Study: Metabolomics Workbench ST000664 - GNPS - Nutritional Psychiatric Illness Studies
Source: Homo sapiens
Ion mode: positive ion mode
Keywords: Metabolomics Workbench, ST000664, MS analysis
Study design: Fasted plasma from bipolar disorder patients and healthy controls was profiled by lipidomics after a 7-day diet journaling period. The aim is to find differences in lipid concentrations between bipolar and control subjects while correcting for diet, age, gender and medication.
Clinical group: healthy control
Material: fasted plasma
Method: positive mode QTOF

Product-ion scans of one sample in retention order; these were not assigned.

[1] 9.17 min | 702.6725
59.0635 <0.15>
119.0889 <0.03>
127.1481 <0.03>
184.0724 <0.05>
185.0701 <0.02>
217.1980 <0.05>
317.2084 <0.26>
333.2080 <0.09>
369.3500 <0.64>
370.3584 <0.03>
446.3461 <0.05>
446.3833 <0.11>
467.4132 <0.29>
684.5988 <0.18>
684.6635 <0.04>
685.5438 <0.34>
702.6752 <1.00>

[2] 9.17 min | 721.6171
59.0631 <0.12>
161.1406 <0.01>
184.0713 <0.02>
268.3021 <0.02>
354.3766 <0.01>
365.3188 <0.06>
365.3364 <0.01>
369.3464 <0.07>
370.3476 <0.01>
397.2692 <0.03>
451.2102 <0.02>
580.5402 <0.11>
604.6486 <0.01>
622.6246 <0.02>
622.6569 <0.08>
634.6494 <0.02>
686.6277 <0.03>
721.6223 <1.00>

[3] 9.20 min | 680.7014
59.0627 <0.15>
147.1184 <0.02>
277.2143 <0.02>
279.2943 <0.02>
365.3180 <0.02>
367.3414 <0.05>
369.3493 <0.35>
370.3543 <0.04>
383.3270 <0.02>
495.2661 <0.12>
551.3301 <0.17>
603.0342 <0.03>
607.3893 <0.20>
645.5682 <0.08>
645.5945 <0.05>
662.6689 <0.09>
662.6916 <0.04>
663.4578 <0.60>
678.4695 <0.02>
680.7009 <1.00>

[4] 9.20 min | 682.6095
59.0637 <0.04>
137.1301 <0.03>
147.1161 <0.03>
189.1650 <0.03>
233.2298 <0.03>
367.3349 <0.43>
369.3538 <0.89>
369.3818 <0.05>
371.0755 <0.04>
383.3233 <0.08>
385.3466 <0.14>
409.3366 <0.04>
553.3387 <0.09>
577.5291 <0.04>
608.4213 <0.03>
609.4114 <0.03>
647.5506 <0.03>
647.5817 <0.23>
664.6905 <0.06>
665.4748 <0.11>
665.5655 <0.14>
682.6107 <1.00>

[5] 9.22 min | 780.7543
59.0632 <0.08>
88.0744 <0.03>
100.1134 <0.05>
146.9783 <0.05>
184.0735 <0.13>
221.0443 <0.04>
222.0481 <0.04>
223.0482 <0.05>
239.0398 <0.03>
361.2802 <0.03>
389.3061 <0.05>
474.3356 <0.06>
475.3345 <0.06>
481.3813 <0.06>
492.3416 <0.03>
493.3329 <0.06>
521.4540 <0.12>
549.4828 <0.31>
575.5030 <0.10>
577.5166 <0.18>
597.4819 <0.42>
721.4711 <0.40>
727.6147 <0.06>
733.5965 <0.03>
745.6232 <0.76>
762.7046 <0.06>
763.6165 <0.13>
780.7451 <1.00>

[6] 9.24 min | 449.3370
59.0630 <1.00>
60.0716 <0.04>
116.9704 <0.04>
195.0358 <0.31>
196.0375 <0.30>
197.0402 <0.05>
254.0909 <0.18>
255.0979 <0.13>
372.1238 <0.03>
449.3385 <0.93>

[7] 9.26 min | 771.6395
59.0621 <0.18>
114.0909 <0.16>
121.1016 <0.06>
184.0727 <0.22>
195.0384 <0.04>
352.2144 <0.59>
360.3374 <0.07>
360.3656 <0.05>
370.2332 <0.09>
431.2819 <0.76>
431.3133 <0.05>
449.3015 <0.22>
610.8772 <0.03>
611.8701 <0.13>
640.6271 <1.00>
711.5497 <0.75>
711.5765 <0.34>
736.5462 <0.18>
736.5596 <0.11>
753.5524 <0.14>
753.5693 <0.52>
754.5094 <0.11>

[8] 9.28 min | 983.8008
184.0726 <0.04>
195.0380 <0.04>
429.3732 <0.73>
430.3826 <0.03>
445.3639 <0.39>
446.3718 <0.08>
503.4267 <0.04>
575.5255 <0.03>
591.4871 <0.03>
606.5577 <0.04>
613.4630 <0.03>
788.6011 <0.03>
789.6084 <0.37>
789.7001 <0.02>
907.7557 <0.03>
923.5656 <0.07>
925.6996 <0.02>
966.7451 <0.02>
983.7930 <1.00>

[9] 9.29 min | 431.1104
116.9683 <0.19>
134.9778 <0.04>
195.0361 <0.78>
237.0825 <1.00>
431.1101 <0.07>

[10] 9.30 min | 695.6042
59.0632 <0.04>
580.5359 <1.00>

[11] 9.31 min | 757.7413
83.0870 <0.02>
100.1128 <0.30>
184.0736 <0.01>
337.2408 <0.10>
338.2446 <0.08>
355.2553 <0.02>
356.2567 <0.01>
696.5800 <0.02>
697.5854 <0.29>
757.7406 <1.00>

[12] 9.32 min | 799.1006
217.0179 <0.60>
411.0458 <1.00>
587.0600 <0.04>
605.0718 <0.32>
799.1023 <0.14>

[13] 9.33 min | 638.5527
223.0538 <0.03>
268.2997 <0.38>
269.3036 <0.36>
270.3036 <0.21>
279.1157 <0.06>
283.3198 <0.05>
287.3199 <0.06>
339.2850 <0.26>
340.3587 <0.04>
368.3854 <0.16>
369.3900 <0.16>
369.4046 <0.04>
370.3574 <0.04>
370.4016 <0.08>
370.9769 <0.04>
371.0680 <0.07>
509.1870 <0.07>
509.2113 <0.05>
565.2398 <0.12>
603.5305 <0.22>
618.6788 <0.05>
620.6556 <1.00>
621.3008 <0.21>
621.3293 <0.12>
621.4518 <0.05>
638.5619 <0.05>

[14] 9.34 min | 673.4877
358.3372 <0.19>
370.3529 <0.04>
371.3565 <0.05>
638.6130 <1.00>
640.6137 <0.05>

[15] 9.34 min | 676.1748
360.3520 <0.31>
361.3554 <0.08>
640.6251 <1.00>
641.6299 <0.84>

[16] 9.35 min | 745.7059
59.0645 <0.02>
88.0770 <0.25>
184.0719 <0.08>
185.0818 <0.03>
195.0356 <0.01>
221.0590 <0.02>
640.6274 <0.03>
680.6188 <0.03>
685.6042 <0.02>
685.6458 <0.03>
745.7030 <1.00>

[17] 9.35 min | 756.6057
184.0755 <0.01>
337.2413 <0.24>
355.2547 <0.04>
397.2907 <0.03>
415.2986 <0.01>
416.3047 <0.01>
696.5851 <0.35>
714.6102 <0.01>
756.6058 <1.00>

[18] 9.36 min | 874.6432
217.0181 <0.47>
680.6182 <1.00>
874.6472 <0.88>

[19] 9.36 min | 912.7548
253.0880 <0.05>
277.2166 <0.04>
567.4479 <0.03>
575.5005 <0.10>
589.4768 <0.03>
591.4961 <0.06>
599.5054 <0.06>
601.5189 <0.15>
603.5093 <0.02>
603.5422 <0.02>
613.4771 <0.30>
615.4944 <0.19>
625.5176 <0.06>
639.4984 <0.06>
639.5148 <0.02>
675.6719 <0.03>
680.6215 <0.03>
877.7286 <0.07>
877.7746 <0.02>
895.7346 <0.60>
912.7549 <1.00>

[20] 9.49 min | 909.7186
184.0729 <0.02>
337.2723 <0.01>
573.4922 <0.01>
574.4870 <0.01>
578.5214 <0.01>
588.4702 <0.01>
596.4786 <0.01>
597.4843 <0.07>
598.4879 <0.16>
599.5004 <0.04>
600.5054 <0.10>
601.5159 <0.02>
602.5213 <0.02>
611.4679 <0.01>
612.4681 <0.01>
614.4880 <0.01>
622.4926 <0.01>
623.4974 <0.01>
624.5041 <0.02>
715.5862 <0.01>
715.6843 <0.01>
717.5906 <0.01>
824.5513 <0.01>
824.6591 <0.01>
851.6760 <0.01>
874.7070 <0.01>
892.7065 <0.09>
909.7300 <1.00>

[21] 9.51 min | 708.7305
59.0628 <0.12>
111.1145 <0.01>
175.1497 <0.01>
233.2104 <0.01>
243.2133 <0.01>
255.2164 <0.02>
277.2167 <0.02>
295.2234 <0.01>
367.3333 <0.04>
369.3529 <0.35>
370.3504 <0.02>
411.3543 <0.03>
411.3754 <0.02>
593.5197 <0.02>
650.6739 <0.01>
673.5845 <0.11>
690.6772 <0.01>
690.7097 <0.02>
691.6072 <0.04>
691.6531 <0.01>
706.4477 <0.04>
708.7266 <1.00>

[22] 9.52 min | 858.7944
59.0627 <0.03>
184.0723 <0.11>
195.0360 <0.17>
547.4694 <1.00>
549.4838 <0.35>
573.4863 <0.05>
575.5024 <0.21>
613.4807 <0.05>
763.5018 <0.03>
841.6895 <0.24>

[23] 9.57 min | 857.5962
59.0629 <0.29>
116.9684 <0.05>
184.0754 <0.12>
185.0721 <0.03>
195.0361 <0.57>
758.5751 <0.06>
762.5070 <0.28>
772.6821 <0.03>
774.5453 <0.16>
792.5612 <0.21>
822.6086 <0.06>
840.6747 <0.04>
857.5991 <1.00>

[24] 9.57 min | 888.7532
277.2166 <0.04>
313.2702 <0.02>
379.2847 <0.01>
491.3761 <0.02>
543.4465 <0.01>
567.4395 <0.02>
573.4978 <0.02>
575.5037 <0.27>
576.4952 <0.02>
577.5157 <0.12>
589.4790 <0.13>
591.4918 <0.08>
597.4897 <0.04>
601.5098 <0.03>
601.5286 <0.02>
603.5219 <0.01>
603.5456 <0.02>
615.4966 <0.27>
623.5044 <0.02>
647.4946 <0.02>
853.7156 <0.03>
871.7354 <0.43>
888.7561 <1.00>

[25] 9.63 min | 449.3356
59.0634 <0.62>
195.0378 <0.14>
196.0403 <0.06>
197.0415 <0.10>
253.0935 <0.14>
279.0034 <0.02>
315.1306 <0.04>
324.9443 <0.04>
449.3351 <1.00>

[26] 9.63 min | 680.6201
277.2153 <0.01>
287.2687 <0.01>
295.2271 <0.03>
365.3230 <0.01>
369.3508 <0.16>
495.2481 <0.01>
495.2707 <0.02>
551.3325 <0.02>
607.3851 <0.05>
662.6513 <0.01>
662.6876 <0.01>
663.4525 <0.13>
663.5734 <0.06>
680.6207 <1.00>

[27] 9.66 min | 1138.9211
195.0358 <0.02>
263.2352 <0.01>
265.2537 <0.02>
341.2547 <0.01>
349.2767 <0.02>
365.0998 <0.01>
377.2716 <0.01>
403.2461 <0.02>
405.2648 <0.02>
417.3699 <0.02>
423.2593 <0.01>
425.2792 <0.01>
482.3809 <0.01>
557.3734 <0.04>
557.3935 <0.01>
705.5261 <0.20>
722.5412 <0.01>
722.5781 <0.01>
769.6194 <0.01>
795.6239 <0.01>
796.6174 <0.01>
796.6423 <0.02>
922.7147 <0.01>
1078.6489 <0.01>
1080.8309 <0.04>
1121.9510 <0.01>
1135.2410 <0.01>
1138.9142 <1.00>

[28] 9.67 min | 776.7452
184.0733 <0.03>
236.2378 <0.03>
264.2663 <0.17>
280.2652 <0.04>
477.3910 <0.04>
479.4033 <0.07>
502.4899 <0.21>
503.3971 <0.03>
503.4142 <0.05>
505.4401 <0.04>
519.4387 <0.06>
520.5110 <0.08>
533.4534 <0.04>
540.5301 <0.04>
575.5048 <0.23>
758.6832 <0.03>
758.7388 <1.00>
759.6552 <0.04>
776.7454 <0.57>

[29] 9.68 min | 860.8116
59.0629 <0.12>
88.0756 <0.04>
184.0718 <0.03>
195.0355 <0.15>
313.2699 <0.05>
547.4675 <0.38>
549.4869 <0.97>
563.4742 <0.03>
573.4837 <0.42>
575.5011 <1.00>
577.5176 <0.03>
587.4651 <0.09>
599.5098 <0.03>
601.5144 <0.41>
802.6664 <0.03>
802.7397 <0.04>
825.6945 <0.04>
843.6971 <0.21>
843.7240 <0.08>
860.8051 <0.90>

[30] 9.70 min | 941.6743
116.9692 <0.07>
195.0351 <1.00>
337.2756 <0.05>
429.3734 <0.17>
430.3908 <0.14>
560.4338 <0.06>
577.5132 <0.04>
595.4734 <0.08>
595.4918 <0.11>
596.4492 <0.05>
596.4984 <0.09>
604.5258 <0.07>
619.4589 <0.06>
619.5239 <0.05>
620.5131 <0.24>
621.4846 <0.05>
622.4951 <0.21>
640.4892 <0.12>
641.5129 <0.05>
644.3866 <0.05>
661.4767 <0.05>
821.6609 <0.04>
821.6872 <0.05>
906.7430 <0.04>
923.7853 <0.11>
924.7060 <0.08>
924.7494 <0.10>
924.7804 <0.21>

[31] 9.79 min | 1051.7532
59.0632 <0.07>
116.9675 <0.04>
184.0749 <0.05>
195.0358 <0.26>
253.0888 <1.00>
815.6776 <0.04>
815.7039 <0.04>
821.6611 <0.09>
823.6761 <0.04>
847.6684 <0.04>
857.7254 <0.30>
966.7784 <0.03>
991.7526 <0.08>
1000.8019 <0.17>

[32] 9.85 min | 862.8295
59.0624 <0.04>
195.0368 <0.02>
547.4667 <0.04>
549.4803 <0.03>
551.5071 <0.02>
553.5073 <0.01>
563.4683 <0.02>
565.4943 <0.02>
575.5009 <0.38>
577.5252 <0.03>
579.5187 <0.02>
589.4885 <0.01>
601.5225 <0.04>
603.5287 <0.15>
804.7637 <0.01>
827.8065 <0.03>
844.8134 <0.02>
845.7102 <0.02>
847.6723 <0.09>
862.8262 <1.00>

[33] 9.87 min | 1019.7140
116.9672 <0.04>
195.0365 <0.91>
697.5192 <0.03>
797.6675 <0.03>
873.7438 <0.04>
874.6946 <0.05>
923.6924 <0.03>
1019.7263 <1.00>

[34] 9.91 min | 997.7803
184.0724 <0.04>
195.0364 <0.44>
196.0394 <0.08>
429.3722 <1.00>
445.3733 <0.11>
915.6573 <0.04>
915.6959 <0.04>

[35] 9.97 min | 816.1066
184.0735 <1.00>
185.0773 <0.05>
495.4269 <0.07>
495.4555 <0.03>
516.5079 <0.12>
518.5286 <0.06>
519.4414 <0.24>
521.4562 <0.06>
543.4377 <0.06>
549.4822 <0.06>
575.5025 <0.07>
577.5316 <0.10>
598.5820 <0.04>
599.5044 <0.13>
758.5700 <0.20>
798.7627 <0.14>
798.7980 <0.04>
799.6545 <0.07>

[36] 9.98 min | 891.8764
263.2380 <0.04>
545.4520 <0.09>
547.4669 <0.44>
549.4962 <0.04>
573.4827 <0.22>
574.4766 <0.05>
575.5058 <0.04>
576.5009 <0.23>
577.5093 <0.34>
578.5182 <0.72>
579.5230 <1.00>
580.5258 <0.74>
591.4885 <0.05>
592.4877 <0.07>
599.4975 <0.40>
601.5168 <0.07>
602.5189 <0.04>
603.5203 <0.14>
604.5190 <0.08>
604.5457 <0.06>
617.5067 <0.11>
618.5171 <0.05>
823.6807 <0.11>
827.6935 <0.09>
833.7154 <0.06>
844.7301 <0.04>
856.7658 <0.05>
874.7430 <0.44>

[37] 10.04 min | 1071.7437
116.9679 <0.05>
195.0366 <1.00>
875.6940 <0.04>
876.7118 <0.21>
877.7136 <0.81>
925.7135 <0.04>
1071.7490 <0.98>

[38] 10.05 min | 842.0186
184.0749 <0.53>
250.2537 <0.12>
285.2375 <0.13>
468.4016 <0.17>
507.4501 <0.17>
509.4457 <0.57>
521.4387 <0.64>
530.7145 <0.23>
544.5479 <1.00>
545.4382 <0.18>
545.4579 <0.42>
547.4584 <0.30>
553.5187 <0.24>
554.5156 <0.18>
573.4686 <0.12>
575.4832 <0.24>
575.5041 <0.73>
577.5272 <0.24>
597.5031 <0.25>
603.5276 <0.19>
624.5244 <0.19>
743.0199 <0.42>
783.5623 <0.14>
783.5840 <0.36>
784.5945 <0.75>
806.6637 <0.29>
824.7925 <0.22>
825.6804 <0.22>

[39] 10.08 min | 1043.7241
849.6860 <1.00>
901.7078 <0.03>

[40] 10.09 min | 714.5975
147.1161 <0.03>
161.1330 <0.04>
367.3375 <0.10>
369.3515 <1.00>
385.3459 <0.07>
714.6021 <0.38>

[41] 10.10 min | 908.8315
203.1777 <0.05>
263.2368 <0.10>
287.2392 <0.06>
337.2744 <0.14>
339.2891 <0.05>
561.4900 <0.33>
575.5023 <0.31>
587.4988 <1.00>
589.5189 <0.10>
597.4826 <0.34>
599.4954 <0.49>
601.5106 <0.36>
604.5953 <0.05>
609.4849 <0.09>
610.5861 <0.08>
611.4988 <0.76>
613.5172 <0.14>
623.4998 <0.27>
625.5191 <0.08>
635.4988 <0.11>
637.5180 <0.06>
649.5164 <0.40>
651.5355 <0.09>
861.7081 <0.07>
879.7372 <0.19>
890.8361 <0.61>
891.7399 <0.67>
896.7569 <0.05>

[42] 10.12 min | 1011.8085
59.0621 <0.03>
195.0364 <0.03>
597.4696 <0.01>
926.7254 <0.18>
951.6886 <0.33>
952.6922 <0.09>
1011.8036 <1.00>

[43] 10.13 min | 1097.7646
116.9688 <0.05>
195.0352 <0.92>
902.7286 <0.08>
903.7314 <0.36>
1097.7644 <1.00>

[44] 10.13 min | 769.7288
467.4097 <0.08>
468.4108 <0.13>
495.4404 <0.51>
496.4440 <1.00>
523.4693 <0.15>
524.4749 <0.36>
551.5013 <0.22>
552.5067 <0.62>

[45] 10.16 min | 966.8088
59.0638 <0.02>
88.0773 <0.03>
100.1157 <0.01>
307.3011 <0.01>
429.3702 <0.11>
430.3747 <0.12>
431.3843 <0.03>
445.3678 <0.09>
446.3710 <0.07>
488.4346 <0.04>
489.4360 <0.04>
503.4147 <0.03>
504.4172 <0.03>
505.4244 <0.01>
575.4989 <0.03>
577.5161 <0.02>
601.5001 <0.01>
603.5348 <0.01>
605.5344 <0.01>
625.5124 <0.01>
653.5435 <0.01>
655.5624 <0.01>
667.5108 <0.01>
890.8321 <0.01>
906.6613 <0.01>
949.7714 <0.01>
966.8015 <1.00>

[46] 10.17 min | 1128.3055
207.0338 <0.01>
221.0845 <0.03>
281.0511 <0.04>
295.1041 <0.01>
341.0160 <0.02>
355.0681 <0.10>
369.1248 <0.01>
429.0854 <0.12>
503.0999 <0.03>
577.1165 <0.01>
651.1494 <0.01>
1111.2850 <0.03>
1128.3073 <1.00>

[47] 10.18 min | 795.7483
495.4392 <0.58>
496.4434 <0.97>
521.4547 <0.52>
522.4583 <1.00>
523.4672 <0.08>
524.4731 <0.15>
549.4839 <0.17>
550.4895 <0.40>
577.5155 <0.35>
578.5204 <0.98>
778.6953 <0.04>

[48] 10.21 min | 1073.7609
116.9678 <0.05>
195.0358 <1.00>
878.7316 <0.04>
879.7239 <0.16>
1073.7675 <0.92>

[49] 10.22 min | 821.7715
263.2369 <0.03>
519.4384 <0.08>
520.4417 <0.12>
521.4556 <0.33>
522.4582 <0.51>
523.4703 <0.63>
524.4741 <1.00>
547.4706 <0.51>
548.4739 <0.97>
549.4858 <0.10>
550.4891 <0.20>
575.5020 <0.40>
576.5052 <0.92>
577.5175 <0.03>
578.5186 <0.08>
603.5319 <0.15>
604.5359 <0.42>
804.7143 <0.07>
819.0965 <0.03>

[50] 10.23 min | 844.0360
239.2398 <0.10>
521.4546 <0.42>
522.4482 <0.53>
522.4847 <0.17>
523.4791 <0.88>
524.4759 <1.00>
544.5335 <0.18>
544.5618 <0.13>
546.4633 <0.12>
547.4679 <0.90>
547.4907 <0.19>
548.4578 <0.17>
548.4757 <0.57>
549.4797 <0.15>
550.4809 <0.09>
550.9479 <0.09>
573.4851 <0.09>
575.4956 <0.30>
576.5020 <0.99>
578.5108 <0.09>
599.4908 <0.48>
603.5352 <0.38>
604.5064 <0.09>
604.5262 <0.25>
826.8082 <0.15>
827.6843 <0.16>
827.7073 <0.11>
827.7358 <0.11>

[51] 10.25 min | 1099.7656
116.9674 <0.05>
195.0363 <0.92>
872.7916 <0.04>
873.7836 <0.03>
877.7379 <0.03>
904.7300 <0.04>
905.7361 <0.16>
905.7747 <0.05>
1099.7820 <1.00>
